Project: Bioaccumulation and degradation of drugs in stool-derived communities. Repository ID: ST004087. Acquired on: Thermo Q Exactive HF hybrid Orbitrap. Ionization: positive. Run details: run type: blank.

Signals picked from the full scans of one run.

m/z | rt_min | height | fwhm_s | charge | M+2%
152.071 | 3.46 | 5.0e4 | 21 | - | -
183.982 | 3.46 | 4.0e4 | 17 | - | -
141.983 | 3.46 | 3.9e4 | 7 | - | -
339.069 | 3.46 | 3.4e4 | 3 | - | -
448.874 | 3.46 | 3.0e4 | 2 | - | -
304.892 | 3.47 | 1.6e5 | 37 | - | -
128.144 | 3.47 | 5.4e4 | 37 | - | -
292.285 | 3.47 | 4.3e4 | 3 | - | -
124.076 | 3.47 | 4.2e4 | 13 | - | -
351.100 | 3.47 | 4.1e4 | 2 | - | -
211.133 | 3.47 | 5.2e4 | 20 | - | -
356.864 | 3.47 | 4.4e4 | 6 | - | -
125.108 | 3.47 | 4.0e4 | 4 | - | -
759.223 | 3.47 | 3.8e4 | 4 | - | -
216.123 | 3.47 | 3.4e4 | 3 | - | -
157.122 | 3.48 | 5.3e4 | 29 | - | -
130.050 | 3.48 | 5.1e4 | 11 | - | -
123.100 | 3.48 | 4.0e4 | 11 | - | -
158.949 | 3.48 | 3.9e4 | 2 | - | -
139.050 | 3.48 | 3.8e4 | 3 | - | -
121.029 | 3.48 | 3.5e4 | 6 | - | -
78.286 | 3.48 | 2.7e4 | 3 | - | -
214.071 | 3.49 | 1.2e5 | 5 | - | -
276.897 | 3.49 | 9.6e4 | 31 | - | -
213.214 | 3.49 | 6.3e4 | 8 | - | -
229.199 | 3.49 | 5.9e4 | 4 | - | -
235.137 | 3.49 | 5.3e4 | 7 | - | -
233.175 | 3.49 | 5.0e4 | 17 | - | -
137.096 | 3.49 | 4.3e4 | 3 | - | -
129.959 | 3.49 | 4.2e4 | 10 | - | -
238.180 | 3.49 | 3.3e4 | 8 | - | -
193.930 | 3.50 | 1.9e5 | 37 | - | -
299.913 | 3.50 | 1.6e5 | 20 | - | -
327.882 | 3.50 | 8.8e4 | 28 | - | -
267.172 | 3.50 | 5.6e4 | 3 | - | -
345.848 | 3.50 | 5.1e4 | 17 | - | -
684.203 | 3.50 | 4.7e4 | 5 | - | -
126.137 | 3.50 | 3.8e4 | 4 | - | -
213.077 | 3.50 | 3.6e4 | 4 | - | -
78.285 | 3.50 | 3.2e4 | 9 | - | -
